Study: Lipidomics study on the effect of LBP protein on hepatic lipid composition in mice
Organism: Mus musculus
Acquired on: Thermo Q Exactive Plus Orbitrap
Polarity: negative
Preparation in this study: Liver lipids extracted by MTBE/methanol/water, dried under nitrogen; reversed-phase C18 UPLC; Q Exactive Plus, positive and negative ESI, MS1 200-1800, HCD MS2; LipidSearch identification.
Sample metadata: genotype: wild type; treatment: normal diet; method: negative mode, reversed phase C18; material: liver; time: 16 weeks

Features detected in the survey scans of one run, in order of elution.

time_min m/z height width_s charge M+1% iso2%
2.13 822.2323 9.0e4 15 - - -
2.13 734.2585 7.5e4 12 - - -
2.13 255.1583 7.0e4 54 - - -
2.13 788.3153 6.9e4 12 - - -
2.13 718.2895 6.4e4 17 - - -
2.13 214.9499 6.1e4 42 - - -
2.13 241.1063 6.0e4 24 - - -
2.13 254.9739 4.2e4 23 - - -
2.13 205.0499 3.9e4 36 - - -
2.15 582.2331 2.0e5 12 1 22 -
2.15 947.6060 1.9e5 8 - - -
2.15 702.3171 1.8e5 16 1 30 -
2.15 506.3216 1.7e5 15 - - -
2.15 564.2886 1.3e5 9 - - -
2.15 495.3769 1.2e5 8 - - -
2.15 510.2335 8.4e4 11 - - -
2.15 299.2205 6.5e4 24 - - -
2.15 296.2292 6.0e4 24 - - -
2.15 213.0134 5.4e4 58 - - -
2.15 255.1949 3.9e4 15 - - -
2.18 536.2361 1.3e5 7 - - -
2.18 650.2204 1.2e5 13 - - -
2.18 632.3385 1.1e5 12 - - -
2.18 610.3689 9.6e4 16 - - -
2.18 314.2397 9.0e4 17 - - -
2.18 696.2999 8.9e4 19 - - -
2.18 556.3149 7.6e4 19 - - -
2.18 678.3551 6.0e4 13 - - -
2.18 203.0907 3.6e4 34 - - -
2.20 650.3040 9.8e4 15 - - -
2.20 341.2672 5.5e4 38 - - -
2.20 228.9746 4.8e4 23 - - -
2.20 718.2070 4.7e4 5 - - -
2.20 410.8620 4.5e4 8 - - -
2.22 214.9984 8.9e4 28 - - -
2.22 656.2374 8.6e4 11 - - -
2.22 404.1021 7.9e4 19 - - -
2.22 243.1220 7.0e4 32 - - -
2.22 241.0237 6.4e4 28 - - -
2.22 324.9219 5.9e4 17 - - -
2.22 213.1479 5.4e4 20 - - -
2.22 330.9942 3.5e4 9 - - -
2.24 215.0185 1.3e5 85 - - -
2.24 767.2266 9.4e4 7 - - -
2.24 590.3047 6.4e4 7 - - -
2.24 578.2196 6.3e4 12 - - -
2.24 657.2753 6.3e4 12 - - -
2.24 1094.6458 5.5e4 5 - - -
2.24 204.9917 5.4e4 39 - - -
2.24 215.1634 5.3e4 15 - - -
2.24 295.1530 3.9e4 13 - - -
2.24 812.2093 3.9e4 11 - - -
2.24 454.8791 3.8e4 13 - - -
2.26 803.2784 1.1e5 12 1 50 -
2.26 608.2492 9.9e4 13 - - -
2.26 751.2626 9.8e4 9 - - -
2.26 699.2395 9.6e4 12 - - -
2.26 698.2309 8.4e4 7 - - -
2.26 506.2856 6.0e4 12 - - -
2.26 241.1791 5.0e4 24 - - -
2.26 630.2388 4.7e4 12 - - -
2.26 271.1534 3.5e4 24 - - -
2.26 343.0050 3.5e4 35 - - -
2.29 592.3588 1.8e5 13 1 37 -
2.29 729.2746 1.8e5 13 1 55 -
2.29 797.2612 1.4e5 9 - - -
2.29 238.9169 7.2e4 47 - - -
2.29 298.2449 6.8e4 51 - - -
2.29 539.1350 5.9e4 28 - - -
2.29 744.2228 5.7e4 12 - - -
2.29 524.3318 3.5e4 8 - - -
2.31 614.2655 1.8e5 13 1 33 -
2.31 469.0181 9.7e4 35 - - -
2.31 683.2778 9.2e4 11 - - -
2.31 676.2349 8.6e4 13 - - -
2.31 306.9664 5.7e4 17 - - -
2.31 719.2657 5.5e4 8 - - -
2.31 289.1275 5.1e4 8 - - -
2.31 297.9837 5.0e4 38 - - -
2.31 379.2662 4.6e4 15 - - -
2.31 697.2838 4.5e4 5 - - -
2.31 871.2644 4.0e4 12 - - -
2.33 819.2495 5.8e4 15 - - -
2.33 697.3523 5.3e4 11 - - -
2.35 664.4162 1.5e5 12 1 40 -
2.35 214.9528 3.7e4 11 - - -
2.38 422.9422 1.1e5 149 - - -
2.38 438.9156 5.6e4 24 - - -
2.38 263.0067 5.0e4 25 - - -
2.38 303.1428 3.6e4 43 - - -
2.40 526.3483 1.6e5 11 1 34 -
2.40 622.3309 6.0e4 13 - - -
2.40 370.9719 4.3e4 19 - - -
2.42 504.3067 7.1e4 16 - - -
2.42 511.3011 6.8e4 13 - - -
2.42 655.4176 4.9e4 9 - - -
2.42 264.9327 4.2e4 33 - - -
2.44 436.2807 8.2e4 11 1 28 -
2.44 354.2992 4.4e4 8 - - -
2.47 360.9718 9.0e4 44 - - -
2.47 289.0523 3.3e4 7 - - -
2.49 552.3639 1.0e5 12 - - -
2.49 478.8492 3.4e4 38 - - -
2.53 312.2525 5.7e4 11 - - -
2.53 580.3591 3.3e4 9 - - -
2.56 553.3674 3.7e4 13 - - -
2.56 438.2962 3.5e4 10 - - -
2.56 504.8625 3.3e4 32 - - -
2.58 552.8997 3.9e4 34 - - -
2.60 354.9548 1.3e5 89 - - -
2.60 471.3776 8.4e4 11 1 34 -
2.60 461.3491 4.7e4 11 - - -
2.62 490.9293 7.5e4 44 - - -
2.62 553.2841 5.2e4 11 - - -
2.62 762.4135 4.8e4 12 - - -
2.65 410.8622 5.9e4 44 - - -
2.69 613.3328 1.1e5 11 1 33 -
2.76 487.3643 2.1e5 14 - - -
2.76 238.9299 4.7e4 35 - - -
2.76 392.9089 4.4e4 56 - - -
2.80 514.3829 1.9e5 14 1 31 -
2.80 636.3833 4.0e4 12 - - -
2.80 720.4418 3.2e4 11 - - -
2.83 488.3678 7.8e4 14 - - -
2.83 489.3605 6.3e4 11 1 39 -
2.85 215.0678 3.6e4 26 - - -
2.85 225.0750 3.2e4 75 - - -
2.85 253.1063 3.2e4 66 - - -
2.87 541.4189 6.2e4 15 - - -
2.87 565.3808 4.4e4 11 - - -
2.87 721.3123 3.5e4 11 - - -
2.87 316.0343 3.4e4 28 - - -
2.87 344.1331 3.3e4 22 - - -
2.89 834.2902 1.7e5 11 1 34 -
2.89 626.3177 1.4e5 11 1 35 36
2.89 840.3069 1.3e5 12 - - -
2.89 620.3204 1.2e5 11 1 27 -
2.89 902.2773 1.1e5 12 - - -
2.89 367.1029 7.5e4 16 - - -
2.89 680.3718 7.0e4 8 - - -
2.89 493.2388 6.0e4 35 - - -
2.89 970.2645 5.8e4 11 - - -
2.89 762.2910 5.6e4 9 - - -
2.89 710.2881 5.5e4 11 - - -
2.89 245.1013 3.9e4 36 - - -
2.89 249.0179 3.9e4 24 - - -
2.89 878.3156 3.9e4 7 - - -
2.89 327.2521 3.6e4 44 - - -
2.89 696.3017 3.4e4 9 - - -
2.89 323.1840 3.3e4 23 - - -
2.92 772.3203 2.3e5 12 1 39 -
2.92 558.3299 2.1e5 11 1 28 39
2.92 230.9541 2.0e5 143 - - -
2.92 714.2874 1.6e5 9 1 26 -
2.92 736.2700 1.3e5 8 - - -
2.92 336.8564 1.2e5 9 - - -
2.92 652.3200 1.2e5 12 1 44 -
2.92 390.8677 9.0e4 7 - - -
2.92 782.2738 7.6e4 8 - - -
2.92 221.0229 7.3e4 34 - - -
2.92 748.3585 7.1e4 9 - - -
2.92 1091.7193 6.8e4 8 1 75 -
2.92 688.3080 5.6e4 9 - - -
2.92 713.2811 5.3e4 11 - - -
2.92 257.1012 5.0e4 27 - - -
2.92 318.9048 4.2e4 44 - - -
2.92 816.3445 3.6e4 7 - - -
2.92 804.2563 3.2e4 9 - - -
2.94 612.3853 1.4e5 12 1 43 -
2.94 694.3039 1.0e5 11 - - -
2.94 301.5415 9.2e4 13 - - -
2.94 720.3069 8.2e4 13 - - -
2.94 228.9584 8.0e4 12 - - -
2.94 850.2622 7.4e4 8 - - -
2.94 788.2930 6.9e4 11 - - -
2.94 908.2936 6.3e4 9 - - -
2.94 750.3264 4.1e4 7 - - -
2.94 277.9712 4.1e4 58 - - -
2.94 299.0000 3.9e4 54 - - -
2.94 579.3869 3.8e4 11 - - -
2.96 585.3499 5.0e4 11 - - -
2.96 682.3382 4.4e4 11 - - -
2.96 918.2488 4.3e4 11 - - -
2.96 486.3487 4.0e4 50 - - -
2.96 841.3099 3.3e4 8 - - -
2.98 594.3748 2.4e5 12 1 36 -
2.98 662.3620 3.9e4 8 - - -
2.98 232.9298 3.9e4 54 - - -
3.00 204.9551 7.9e4 294 - - -
3.00 294.1771 4.3e4 21 - - -
3.00 257.2103 4.2e4 47 - - -
3.00 243.0859 3.4e4 36 - - -
3.03 327.2307 2.2e5 9 1 28 -
3.03 1003.6686 4.4e4 9 - - -
3.03 307.8539 3.4e4 97 - - -
3.05 666.3953 5.7e4 16 - - -
3.05 540.2619 3.9e4 9 - - -
3.05 446.8284 3.4e4 9 - - -
3.05 768.2273 3.3e4 9 - - -
3.07 580.2313 8.9e4 11 1 27 -
3.07 648.2183 8.3e4 11 - - -
3.07 592.3203 5.5e4 8 - - -
3.07 961.6213 5.4e4 11 - - -
3.07 674.2387 5.2e4 11 - - -
3.07 660.3690 5.1e4 9 - - -
3.07 994.9306 3.8e4 12 - - -
3.07 626.2359 3.6e4 12 - - -
3.07 275.1483 3.4e4 24 - - -
3.07 882.2125 3.2e4 9 - - -
3.09 678.2514 2.4e5 11 1 28 -
3.09 684.2681 2.2e5 12 1 34 -
3.09 538.2651 1.3e5 8 - - -
3.09 746.2385 1.1e5 12 1 43 -
3.09 752.2549 9.7e4 11 - - -
3.09 606.2530 9.2e4 12 - - -
3.09 564.2679 8.9e4 12 - - -
3.09 632.2550 8.9e4 11 - - -
3.09 814.2251 8.2e4 11 - - -
3.09 600.2567 7.6e4 12 - - -
3.09 266.1495 6.9e4 31 - - -
3.09 700.2403 6.1e4 8 - - -
3.09 578.2743 5.6e4 12 - - -
3.09 716.2060 5.6e4 13 - - -
3.09 820.2415 5.5e4 12 - - -
3.09 625.2292 5.0e4 8 - - -
3.09 694.2210 4.4e4 9 - - -
3.09 784.1920 4.3e4 13 - - -
3.09 830.1950 3.6e4 8 - - -
3.12 275.0181 3.3e4 35 - - -
3.12 295.1895 3.2e4 41 - - -
3.14 578.3436 3.7e4 16 - - -
3.16 270.7493 3.3e4 30 - - -
3.18 323.9765 3.7e4 24 - - -
3.21 506.3217 1.8e5 11 1 36 -
3.23 627.3486 9.8e4 12 - - -
3.23 214.9517 4.1e4 32 - - -
3.30 303.2310 2.0e5 12 1 23 -
3.32 305.9156 3.9e4 78 - - -
3.34 344.1330 3.6e4 39 - - -
3.36 552.8996 3.3e4 42 - - -
3.39 247.8080 1.7e5 45 - - -
3.39 692.4476 5.1e4 10 1 39 -
3.41 455.2474 3.9e4 15 - - -
3.41 214.9923 3.6e4 10 - - -
3.45 342.2450 1.2e5 14 - - -
3.45 554.3794 5.1e4 8 - - -
3.48 477.3013 3.4e4 11 - - -
3.50 236.0134 6.3e4 85 - - -
3.52 582.3748 1.7e5 12 1 43 -
3.54 215.0637 3.9e4 19 - - -
3.57 463.2864 9.2e4 12 1 26 -
3.57 464.3117 4.6e4 12 - - -
3.57 443.8283 4.2e4 20 - - -
3.59 279.2311 8.4e4 12 - - -
3.59 459.3242 3.8e4 34 - - -
3.61 313.2729 5.3e4 11 - - -
3.61 214.9496 3.9e4 16 - - -
3.63 628.8039 3.2e4 26 - - -
3.68 494.3225 1.2e5 12 1 31 -
3.68 466.3276 4.8e4 12 - - -
3.68 306.9664 3.3e4 74 - - -
3.70 478.8491 3.4e4 74 - - -
3.72 654.8030 5.0e4 74 - - -
3.72 264.8709 3.9e4 27 - - -
3.77 722.4578 8.0e4 18 1 51 -
3.79 262.8780 3.8e4 67 - - -
3.82 215.0652 4.0e4 43 - - -
3.84 570.4459 4.6e4 10 - - -
3.84 502.8556 4.4e4 19 - - -
3.86 543.4266 5.3e4 8 - - -
3.88 635.3621 1.0e5 10 1 30 -
3.88 214.9526 4.2e4 20 - - -
3.91 553.4553 1.0e5 11 1 30 -
3.93 356.9197 6.4e4 190 - - -
3.93 607.3308 3.8e4 9 - - -
3.93 526.8467 3.3e4 33 - - -
4.04 215.0238 4.2e4 47 - - -
4.11 640.8371 3.7e4 62 - - -
4.13 496.9460 3.2e4 69 - - -
4.13 458.8599 3.2e4 83 - - -
4.16 214.9513 4.4e4 30 - - -
4.16 669.2635 4.1e4 11 - - -
4.18 601.2767 6.4e4 11 1 48 -
4.20 592.8334 1.0e5 235 - - -
4.20 550.2787 6.2e4 11 - - -
4.20 450.8428 4.1e4 9 - - -
4.20 223.0958 3.4e4 26 - - -
4.22 467.2959 5.0e4 13 - - -
4.22 578.8657 3.3e4 13 - - -
4.25 596.3905 2.2e5 12 1 35 -
4.25 288.9345 1.2e5 202 - - -
4.25 656.8195 3.5e4 26 - - -
4.27 372.8991 2.0e5 199 - - -
4.27 248.8981 1.2e5 228 - - -
4.27 316.8852 1.0e5 120 - - -
4.27 664.3774 4.9e4 8 - - -
4.27 301.5429 3.4e4 47 - - -
4.29 214.9923 4.3e4 53 - - -
4.29 294.8833 3.6e4 32 - - -
4.31 400.8451 4.6e4 292 - - -
4.31 328.9017 3.4e4 55 - - -
4.31 311.1844 3.4e4 42 - - -
4.33 249.8061 8.7e4 62 - - -
4.40 724.8033 3.6e4 42 - - -
4.40 239.1635 3.2e4 12 - - -
4.42 336.8565 2.4e5 7 - - -
4.42 388.8714 2.1e5 150 - - -
4.42 299.9170 1.6e5 19 - - -
4.42 472.8309 1.6e5 5 - - -
4.42 390.8682 1.0e5 8 - - -
4.42 540.8182 7.3e4 17 - - -
4.42 232.9299 4.3e4 51 - - -
4.42 318.8889 3.3e4 11 - - -
4.42 375.8411 3.2e4 38 - - -
4.45 494.6143 4.4e4 44 - - -
4.45 492.6139 3.5e4 74 - - -
4.47 298.9092 3.9e4 89 - - -
4.47 215.0237 3.8e4 16 - - -
4.51 508.3375 1.1e5 11 1 28 -
4.51 443.8281 3.5e4 24 - - -
4.54 214.9984 7.7e4 14 - - -
4.54 612.8307 3.8e4 55 - - -
4.54 266.0190 3.4e4 80 - - -
4.54 344.1332 3.3e4 15 - - -
4.56 517.1689 3.5e4 8 - - -
4.58 467.3170 8.1e4 11 1 28 -
4.58 441.1876 4.6e4 9 - - -
4.58 243.9451 3.9e4 59 - - -
4.58 434.8690 3.5e4 65 - - -
4.60 576.8606 1.4e5 247 - - -
4.60 644.8475 8.5e4 154 - - -
4.60 586.8162 6.0e4 74 - - -
4.60 570.8433 4.8e4 40 - - -
4.60 433.8693 3.9e4 103 - - -
4.65 365.8827 5.7e4 82 - - -
4.65 214.9923 3.6e4 9 - - -
4.69 479.3172 6.0e4 13 - - -
4.69 680.8168 3.3e4 38 - - -
4.69 306.9665 3.3e4 13 - - -
4.72 508.8729 1.9e5 269 - - -
4.72 482.8733 5.6e4 161 - - -
4.72 301.5410 4.0e4 30 - - -
4.74 712.8342 5.3e4 44 - - -
4.74 430.8587 5.2e4 166 - - -
4.74 294.8833 3.3e4 55 - - -
4.76 706.8164 3.7e4 94 - - -
4.76 544.8438 3.3e4 40 - - -
4.78 307.8540 2.1e5 5 - - -
4.78 404.8435 1.5e5 7 - - -
4.78 534.8008 1.5e5 5 - - -
4.78 390.8682 1.4e5 7 - - -
4.78 540.8178 1.2e5 7 - - -
4.78 361.8874 1.1e5 7 - - -
4.78 493.2386 7.8e4 8 - - -
4.78 602.7891 7.6e4 7 - - -
4.78 262.8046 7.0e4 5 - - -
4.78 262.7669 4.7e4 9 - - -
4.78 252.7761 4.6e4 15 - - -
4.78 378.8559 4.3e4 21 - - -
4.78 260.7700 4.1e4 20 - - -
4.78 446.8444 3.9e4 40 - - -
4.78 497.8617 3.7e4 127 - - -
4.78 207.9743 3.5e4 20 - - -
4.78 319.8872 3.4e4 35 - - -
4.80 456.8586 2.1e5 226 - - -
4.80 429.8743 4.8e4 19 - - -
4.80 310.8556 4.8e4 65 - - -
4.80 437.8456 3.8e4 63 - - -
4.80 412.8495 3.8e4 12 - - -
4.80 734.8241 3.3e4 52 - - -
4.83 588.8346 3.7e4 30 - - -
4.83 395.9057 3.7e4 120 - - -
4.89 215.0665 4.4e4 24 - - -
4.89 518.8287 4.2e4 113 - - -
4.94 638.8301 4.7e4 86 - - -
4.96 524.8456 1.7e5 239 - - -
4.96 410.8621 5.9e4 27 - - -
4.99 494.6142 4.9e4 24 - - -
4.99 202.1149 3.2e4 77 - - -
5.01 249.8061 9.4e4 30 - - -
5.01 650.7991 4.0e4 156 - - -
5.01 582.8045 3.5e4 13 - - -
5.01 588.6875 3.4e4 42 - - -
5.03 332.8579 5.1e4 58 - - -
5.05 438.2632 4.3e4 16 - - -
5.05 656.8191 3.9e4 43 - - -
5.07 370.2761 2.0e5 17 1 26 -
5.07 289.8835 4.6e4 51 - - -
5.07 447.9062 3.9e4 116 - - -
5.07 317.9490 3.5e4 94 - - -
5.09 722.7899 3.6e4 52 - - -
5.12 336.8566 1.9e5 10 - - -
5.12 472.8306 1.2e5 5 - - -
5.12 608.8059 5.7e4 32 - - -
5.12 390.8680 5.3e4 15 - - -
5.12 443.8281 4.0e4 30 - - -
5.14 293.2103 3.3e4 34 - - -
5.14 225.9582 3.3e4 109 - - -
5.18 588.8342 4.0e4 15 - - -
5.18 325.8601 3.5e4 91 - - -
